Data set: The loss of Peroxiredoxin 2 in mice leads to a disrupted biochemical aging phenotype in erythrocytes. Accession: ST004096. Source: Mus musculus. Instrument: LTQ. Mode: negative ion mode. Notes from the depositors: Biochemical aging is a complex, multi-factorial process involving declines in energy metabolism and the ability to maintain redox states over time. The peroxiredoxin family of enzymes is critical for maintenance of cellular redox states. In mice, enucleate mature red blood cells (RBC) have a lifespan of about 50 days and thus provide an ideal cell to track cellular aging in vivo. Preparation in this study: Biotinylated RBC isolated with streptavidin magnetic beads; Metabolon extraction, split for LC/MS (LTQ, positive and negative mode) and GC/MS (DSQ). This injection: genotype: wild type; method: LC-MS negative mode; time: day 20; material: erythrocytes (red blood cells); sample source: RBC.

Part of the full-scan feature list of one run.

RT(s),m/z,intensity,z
356,473.4,1.5e4,-
356,186.1,4.2e4,-
356,473.7,3.1e4,1
357,179.1,1.9e4,-
357,847.3,1.7e4,-
358,759.6,3.7e4,-
358,856.3,2.5e4,-
359,345.4,2.4e5,-
359,106.1,2.4e4,-
359,857.6,3.1e4,-
359,172.4,2.5e4,-
359,618.5,1.4e4,1
359,367.4,3.3e4,1
359,880.0,1.9e4,1
360,541.6,2.1e4,-
360,480.4,9.8e4,1
360,541.9,5.1e4,-
360,404.4,2.8e4,-
360,846.2,2.5e4,-
360,570.0,2.4e4,-
360,339.3,1.6e4,1
361,277.2,2.6e4,-
361,541.0,1.4e4,-
361,766.5,2.3e4,-
361,844.2,1.9e4,-
361,555.4,1.5e4,-
362,646.6,2.4e4,-
362,347.4,2.1e4,-
362,330.7,1.5e4,-
362,649.7,2.0e4,-
362,175.1,1.9e4,-
362,869.8,1.4e4,-
362,592.6,1.6e4,-
362,845.3,1.3e4,-
363,717.5,2.4e4,-
363,278.2,1.2e4,-
364,183.2,2.5e4,-
364,517.5,1.6e4,-
364,185.1,3.3e4,-
364,166.1,1.9e4,-
364,261.3,1.3e4,-
364,806.3,2.6e4,1
365,445.4,1.1e5,-
365,832.6,9.1e4,-
365,330.7,1.7e4,-
366,884.0,3.7e4,-
366,760.6,2.6e4,-
366,396.5,1.4e4,-
367,858.1,3.0e4,1
367,647.7,1.5e4,-
367,831.7,1.3e5,-
367,415.4,6.3e4,-
367,173.0,7.8e4,-
367,833.2,7.6e4,-
367,791.5,1.3e4,-
368,885.0,2.4e4,-
368,416.4,2.3e4,-
368,417.4,1.4e4,-
369,832.2,2.3e5,-
369,165.1,4.4e4,-
369,817.6,1.5e4,-
369,871.2,1.3e4,-
369,164.1,2.3e4,-
370,883.4,1.3e4,-
370,831.1,2.3e4,-
370,870.2,2.0e4,-
370,151.1,1.9e4,-
370,831.7,1.4e5,-
371,465.4,1.4e5,1
371,782.4,7.0e4,1
371,526.8,3.6e4,1
372,790.5,1.9e4,-
372,749.0,2.5e4,1
372,820.2,1.4e4,-
373,834.5,4.8e4,1
373,184.1,3.1e4,-
373,875.6,2.9e4,-
373,146.1,1.3e4,-
373,735.2,2.0e4,1
374,833.5,7.2e4,-
374,818.1,7.0e4,1
374,874.6,4.1e4,-
375,409.4,1.3e5,1
376,857.5,2.1e4,1
376,854.3,8.2e4,1
376,764.5,2.9e4,1
376,106.1,2.3e4,-
378,145.0,1.5e5,-
378,159.1,3.6e4,-
378,228.9,3.2e4,-
380,163.2,1.9e4,-
380,161.1,1.7e4,-
381,135.1,1.7e4,-
381,213.2,5.7e5,1
382,103.2,1.5e4,-
384,253.4,4.4e4,-
384,190.3,2.7e4,-
384,106.5,1.5e4,-
398,122.4,1.4e4,-
400,158.2,2.0e4,-
